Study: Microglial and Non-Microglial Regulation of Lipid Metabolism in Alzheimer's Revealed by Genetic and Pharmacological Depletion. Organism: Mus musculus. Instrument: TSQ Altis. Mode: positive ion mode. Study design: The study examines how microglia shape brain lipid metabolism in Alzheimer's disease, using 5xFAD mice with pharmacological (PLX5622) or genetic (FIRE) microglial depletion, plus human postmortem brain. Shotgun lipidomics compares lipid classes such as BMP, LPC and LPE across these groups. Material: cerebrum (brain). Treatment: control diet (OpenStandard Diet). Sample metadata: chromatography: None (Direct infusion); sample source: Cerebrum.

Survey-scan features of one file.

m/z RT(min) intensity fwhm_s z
973.6 5.44 1.6e5 10 1
677.8 5.44 1.5e5 9 -
889.2 5.44 1.5e5 8 -
932.4 5.44 1.5e5 18 -
938.2 5.44 1.4e5 6 -
978.8 5.44 1.4e5 5 -
641.4 5.45 5.1e5 3 -
640.5 5.45 4.0e5 3 -
674.6 5.45 3.8e5 4 -
676.3 5.45 2.1e5 5 -
612.5 5.45 2.0e5 9 -
648.5 5.46 5.6e5 3 1
647.7 5.46 4.2e5 6 -
651.5 5.46 3.0e5 10 1
650.3 5.46 2.7e5 4 -
871.6 5.46 2.7e5 16 -
942.0 5.46 1.6e5 7 -
859.9 5.46 1.6e5 6 -
869.1 5.46 1.4e5 14 -
867.6 5.48 5.2e5 3 1
864.5 5.48 1.8e5 4 -
903.2 5.48 1.7e5 5 -
884.7 5.48 1.5e5 6 -
927.5 5.48 1.5e5 9 1
803.7 5.49 8.9e5 9 -
778.5 5.49 4.7e5 11 -
653.2 5.49 3.2e5 7 -
731.1 5.49 2.0e5 13 -
970.3 5.49 1.9e5 7 1
667.6 5.49 1.7e5 12 -
905.0 5.49 1.5e5 3 -
628.7 5.49 1.5e5 11 -
619.5 5.50 6.5e5 3 1
983.7 5.50 6.1e5 4 -
982.6 5.50 4.0e5 3 -
746.3 5.50 3.2e5 6 -
614.5 5.50 2.6e5 7 -
985.0 5.50 2.0e5 10 -
875.7 5.50 1.9e5 12 -
917.5 5.50 1.8e5 11 -
726.4 5.50 1.8e5 10 -
940.0 5.50 1.8e5 8 -
773.3 5.50 1.6e5 10 -
962.9 5.50 1.6e5 6 1
636.5 5.50 1.6e5 7 -
703.3 5.50 1.6e5 2 -
894.5 5.50 1.5e5 12 -
940.8 5.52 1.9e5 4 -
942.4 5.52 1.9e5 4 -
896.1 5.52 1.8e5 6 -
647.0 5.52 1.7e5 5 -
968.6 5.52 1.7e5 14 -
628.4 5.52 1.6e5 6 -
651.0 5.52 1.6e5 7 -
748.4 5.53 1.4e6 4 -
749.5 5.53 1.3e6 4 1
661.5 5.53 2.9e5 6 -
657.0 5.53 1.6e5 15 1
988.3 5.53 1.5e5 6 1
962.1 5.53 1.5e5 4 -
878.1 5.53 1.4e5 19 -
841.6 5.54 9.4e5 4 -
763.5 5.54 3.9e5 14 -
903.7 5.54 2.0e5 21 -
857.4 5.54 2.0e5 6 -
705.4 5.54 2.0e5 6 1
627.6 5.54 1.8e5 10 -
860.9 5.54 1.7e5 7 -
649.7 5.54 1.7e5 5 -
678.5 5.54 1.7e5 18 -
992.8 5.54 1.6e5 19 -
626.7 5.54 1.4e5 22 -
673.7 5.54 1.4e5 4 -
942.9 5.54 1.3e5 13 -
817.6 5.56 2.3e6 8 1
690.4 5.56 1.5e5 9 -
610.5 5.56 1.4e5 47 -
664.5 5.56 1.3e5 11 -
965.5 5.56 1.3e5 5 -
777.5 5.57 5.2e5 41 -
872.2 5.57 3.6e5 6 -
845.8 5.57 1.9e5 8 -
625.3 5.57 1.9e5 40 -
624.7 5.57 1.8e5 12 -
644.6 5.57 1.6e5 9 -
958.7 5.57 1.3e5 10 -
710.9 5.58 2.8e5 11 -
710.1 5.58 2.3e5 10 -
954.7 5.58 2.2e5 14 -
612.2 5.58 1.6e5 5 -
698.2 5.58 1.4e5 5 -
768.6 5.60 3.7e6 4 1
913.6 5.60 3.1e5 6 -
703.5 5.60 2.2e5 11 -
726.7 5.60 2.0e5 21 -
912.4 5.60 1.7e5 14 -
730.3 5.60 1.6e5 14 -
909.5 5.60 1.4e5 11 1
947.7 5.60 1.4e5 11 -
747.9 5.61 2.2e5 7 -
897.7 5.61 1.6e5 9 -
631.5 5.62 2.2e6 3 -
630.6 5.62 7.4e5 3 -
975.7 5.62 4.2e5 3 1
974.1 5.62 1.8e5 18 -
939.6 5.64 1.7e5 13 -
938.5 5.64 1.5e5 8 -
937.6 5.64 1.5e5 6 -
801.6 5.65 1.1e6 3 -
800.7 5.65 9.1e5 3 -
779.8 5.65 3.1e5 5 -
865.7 5.65 1.7e5 41 -
956.4 5.65 1.4e5 23 -
786.6 5.66 1.1e6 3 -
785.7 5.66 1.0e6 4 -
750.6 5.68 6.3e5 3 -
749.9 5.68 3.9e5 6 -
654.9 5.68 1.4e5 6 -
886.0 5.68 1.4e5 20 -
857.2 5.68 1.3e5 5 -
881.8 5.69 4.9e5 6 -
880.6 5.69 4.4e5 3 -
883.6 5.69 2.3e5 10 -
898.7 5.70 4.5e5 3 -
897.9 5.70 3.6e5 3 -
852.0 5.70 1.3e5 6 -
831.7 5.72 4.9e5 3 -
828.5 5.72 4.3e5 10 -
829.0 5.72 2.5e5 10 -
715.3 5.72 2.1e5 6 -
677.5 5.72 1.4e5 6 -
673.4 5.74 2.0e5 6 -
627.3 5.74 1.5e5 19 -
639.4 5.74 1.3e5 36 -
879.5 5.76 4.7e5 5 -
880.6 5.76 4.6e5 3 1
878.4 5.76 3.4e5 5 -
878.9 5.76 2.1e5 6 -
877.6 5.76 2.0e5 15 -
659.1 5.76 1.7e5 4 -
668.9 5.76 1.6e5 18 -
658.5 5.76 1.4e5 45 -
933.8 5.77 3.1e5 3 1
707.1 5.77 1.5e5 9 -
660.5 5.78 3.5e5 3 -
710.1 5.78 1.5e5 4 -
971.0 5.78 1.3e5 10 -
923.5 5.78 1.3e5 37 -
737.6 5.80 1.2e6 3 -
755.6 5.81 9.1e5 3 -
756.6 5.81 8.9e5 3 1
675.1 5.81 1.7e5 9 -
602.2 5.81 1.6e5 4 -
671.6 5.81 1.5e5 10 -
675.9 5.81 1.5e5 9 -
697.1 5.81 1.4e5 13 -
709.6 5.81 1.4e5 26 -
763.8 5.82 2.0e5 10 -
870.8 5.82 1.4e5 4 -
943.3 5.84 1.4e5 3 -
713.3 5.85 1.1e6 5 -
712.3 5.85 6.5e5 6 -
714.7 5.85 2.3e5 4 -
713.8 5.85 2.0e5 7 -
942.8 5.85 1.9e5 10 -
700.7 5.85 1.4e5 11 -
624.9 5.85 1.4e5 7 -
862.5 5.86 6.9e5 3 -
864.6 5.86 4.9e5 3 -
754.9 5.86 2.5e5 10 -
668.5 5.86 2.2e5 7 -
853.9 5.86 1.8e5 16 -
928.8 5.88 2.6e5 5 -
879.9 5.88 2.0e5 15 -
825.8 5.88 1.6e5 12 -
733.3 5.88 1.5e5 15 -
726.4 5.88 1.5e5 29 -
980.4 5.88 1.3e5 8 1
955.7 5.89 4.6e5 3 1
685.4 5.89 1.4e5 20 -
719.3 5.89 1.3e5 9 -
675.4 5.92 1.1e6 3 1
674.3 5.92 6.2e5 4 -
745.4 5.92 2.0e5 5 -
829.9 5.92 1.6e5 7 -
862.6 5.93 5.9e5 3 1
861.6 5.93 4.1e5 3 -
908.7 5.95 3.8e5 3 1
836.6 5.95 2.1e5 34 -
710.8 5.95 2.0e5 12 -
907.7 5.95 1.9e5 11 -
968.9 5.96 3.1e5 4 -
967.7 5.96 3.0e5 3 -
968.3 5.96 2.7e5 5 -
967.0 5.96 1.4e5 3 -
731.7 5.97 1.7e5 18 -
646.6 5.99 7.1e5 4 -
647.5 5.99 6.8e5 3 -
645.6 5.99 4.6e5 6 -
846.9 5.99 1.4e5 6 -
750.0 6.00 1.5e5 10 -
940.7 6.00 1.5e5 34 -
887.8 6.00 1.4e5 10 -
728.9 6.00 1.4e5 8 -
815.6 6.01 1.4e6 3 -
748.2 6.01 2.0e5 30 -
710.2 6.01 1.5e5 8 -
727.6 6.01 1.5e5 30 -
701.5 6.01 1.3e5 60 -
653.5 6.03 2.1e5 20 -
759.6 6.04 9.6e5 3 -
645.0 6.04 1.4e5 17 -
725.8 6.04 1.3e5 25 -
651.9 6.04 1.3e5 31 -
888.7 6.05 6.3e5 4 1
887.6 6.05 3.9e5 2 -
913.6 6.05 1.9e5 7 -
870.0 6.05 1.4e5 10 -
690.6 6.08 7.4e5 5 -
691.4 6.08 6.7e5 5 -
689.6 6.08 4.9e5 3 -
941.8 6.09 4.7e5 3 -
941.0 6.09 3.3e5 4 -
938.1 6.09 2.6e5 5 -
853.7 6.09 1.6e5 18 -
937.6 6.09 1.4e5 18 -
871.7 6.09 1.3e5 19 -
761.6 6.11 8.1e5 3 -
722.5 6.12 9.5e5 3 -
723.5 6.12 7.9e5 8 -
709.4 6.12 1.3e5 18 -
945.9 6.13 5.4e5 4 1
944.6 6.13 3.5e5 5 1
882.6 6.13 2.1e5 11 1
721.7 6.13 1.4e5 23 -
619.5 6.15 1.4e5 34 -
699.7 6.15 1.4e5 14 -
710.5 6.16 1.3e6 4 1
893.6 6.16 1.4e5 18 -
909.7 6.17 7.2e5 6 1
908.7 6.17 5.7e5 4 -
737.3 6.17 2.8e5 9 -
778.8 6.17 2.3e5 13 -
717.2 6.17 1.4e5 7 -
995.9 6.19 5.3e5 5 1
995.0 6.19 1.7e5 5 -
829.2 6.20 1.5e5 10 -
611.4 6.20 1.3e5 26 -
626.3 6.21 2.0e5 4 -
601.5 6.23 2.3e6 3 1
600.5 6.23 8.9e5 3 -
603.5 6.23 8.7e5 3 -
827.6 6.23 1.9e5 17 -
836.7 6.23 1.7e5 36 -
856.2 6.23 1.3e5 15 -
635.3 6.24 5.5e5 3 1
636.1 6.24 3.6e5 6 -
637.4 6.24 3.5e5 3 -
771.6 6.25 1.8e6 4 1
746.5 6.25 2.6e5 12 -
711.0 6.25 1.7e5 5 1
743.6 6.27 1.3e6 3 1
742.6 6.27 1.0e6 3 -
656.4 6.28 6.5e5 4 1
655.4 6.28 5.5e5 3 -
659.1 6.28 1.9e5 6 -
974.9 6.28 1.8e5 5 -
675.3 6.28 1.8e5 22 -
833.6 6.29 4.0e5 10 -
748.6 6.29 2.0e5 10 -
846.3 6.29 1.3e5 18 -
847.6 6.31 1.3e6 3 -
846.7 6.31 1.2e6 4 -
692.5 6.32 1.1e6 3 -
691.5 6.32 7.1e5 4 -
662.5 6.32 1.4e5 44 -
769.6 6.33 1.6e6 3 1
731.4 6.33 1.4e5 19 -
635.6 6.35 5.4e5 5 -
636.4 6.35 5.0e5 4 1
779.4 6.35 2.5e5 12 -
687.5 6.36 5.8e5 5 -
686.3 6.36 4.9e5 4 -
978.5 6.36 3.0e5 3 1
748.2 6.36 2.0e5 7 -
689.3 6.36 1.9e5 28 -
686.8 6.36 1.7e5 9 -
751.3 6.36 1.4e5 13 -
980.0 6.36 1.3e5 10 1
720.6 6.37 2.4e5 4 -
683.5 6.39 9.4e5 3 -
684.4 6.39 7.5e5 4 1
792.0 6.39 2.8e5 7 -
914.1 6.39 1.6e5 8 -
886.0 6.39 1.5e5 7 -
752.6 6.40 5.6e5 4 -
751.7 6.40 4.2e5 8 -
749.6 6.40 2.5e5 10 -
715.8 6.40 1.6e5 10 -
836.4 6.40 1.6e5 6 -
635.3 6.41 4.1e5 6 -
770.6 6.43 1.1e6 3 -
750.0 6.43 1.6e5 17 -
646.6 6.44 1.5e5 30 -
945.7 6.45 8.1e5 5 1
777.3 6.45 2.7e5 7 -
747.7 6.45 2.4e5 11 -
944.8 6.45 2.3e5 5 -
897.2 6.45 1.3e5 10 -
967.8 6.47 2.4e5 5 1
923.5 6.47 1.6e5 9 -
621.3 6.47 1.4e5 18 1
857.7 6.48 8.6e5 3 1
730.9 6.48 1.5e5 7 -
853.7 6.49 4.9e5 6 -
638.4 6.51 5.9e5 4 1
629.8 6.51 1.5e5 6 -
760.4 6.52 1.2e6 3 -
759.5 6.52 5.5e5 3 -
916.6 6.53 5.6e5 4 1
625.1 6.53 1.3e5 9 -
856.7 6.55 4.7e5 3 -
709.5 6.55 4.7e5 4 -
710.5 6.55 4.4e5 4 -
832.9 6.55 1.9e5 11 -
774.6 6.56 1.7e6 3 -
773.6 6.56 1.3e6 3 -
715.4 6.56 2.0e5 30 -
830.4 6.56 1.5e5 6 -
625.8 6.56 1.4e5 7 -
707.1 6.56 1.3e5 4 -
672.9 6.57 1.6e5 10 -
678.7 6.57 1.3e5 5 -
876.4 6.59 6.4e5 6 -
662.5 6.59 2.3e5 3 -
875.4 6.59 2.3e5 8 -
877.7 6.59 2.2e5 3 -
769.6 6.61 1.7e6 3 -
666.6 6.61 1.8e5 5 -
667.3 6.61 1.6e5 20 -
727.4 6.61 1.4e5 22 -
782.5 6.63 2.8e6 3 1
911.7 6.63 1.5e5 36 -
703.5 6.64 3.3e5 3 -
640.7 6.64 2.4e5 5 -
641.5 6.64 2.3e5 5 -
702.7 6.64 2.1e5 6 -
611.4 6.65 8.2e5 3 1
856.9 6.65 2.1e5 10 -
755.2 6.65 1.5e5 6 -
748.9 6.65 1.4e5 6 -
770.6 6.67 1.5e6 3 1
827.8 6.67 1.8e5 6 -
626.2 6.68 2.0e5 5 -
886.6 6.68 1.8e5 3 -
887.0 6.68 1.7e5 14 -
890.5 6.68 1.5e5 10 -
784.7 6.69 1.1e6 3 -
785.6 6.69 9.7e5 3 -
710.7 6.69 1.8e5 7 -
806.0 6.69 1.5e5 10 -
687.2 6.71 1.7e5 9 -
615.5 6.72 1.4e6 3 1
614.6 6.72 3.8e5 3 -
978.5 6.72 2.0e5 6 -
979.9 6.72 1.6e5 6 -
979.2 6.72 1.6e5 5 -
995.1 6.73 1.6e5 4 -
673.7 6.73 1.5e5 18 -
844.6 6.75 6.7e5 3 -
843.6 6.75 6.0e5 4 -
650.6 6.76 3.2e5 5 -
649.8 6.76 2.5e5 3 -
837.6 6.77 1.0e6 3 -
836.6 6.77 6.9e5 5 -
860.7 6.79 4.4e5 3 1
859.7 6.79 4.4e5 8 -
828.7 6.80 9.7e5 3 1
827.7 6.80 9.1e5 2 -
780.3 6.80 3.3e5 6 -
746.9 6.80 2.5e5 9 -
945.9 6.81 3.5e5 4 -
940.3 6.83 1.4e5 13 -
738.6 6.84 1.2e6 3 -
612.4 6.85 1.9e5 7 -
748.2 6.85 1.6e5 10 -
987.7 6.87 2.1e5 5 -
854.2 6.88 2.4e5 7 -
854.9 6.88 1.6e5 7 -
611.4 6.89 5.4e5 3 -
613.4 6.89 4.3e5 3 -
994.6 6.89 3.4e5 5 -
777.8 6.89 2.7e5 7 -
996.0 6.89 1.5e5 5 -
629.5 6.92 1.3e6 3 -
628.5 6.92 4.1e5 3 -
633.5 6.93 7.2e5 3 -
708.4 6.95 7.1e5 3 -
709.5 6.95 5.9e5 3 -
934.4 6.97 3.7e5 4 1
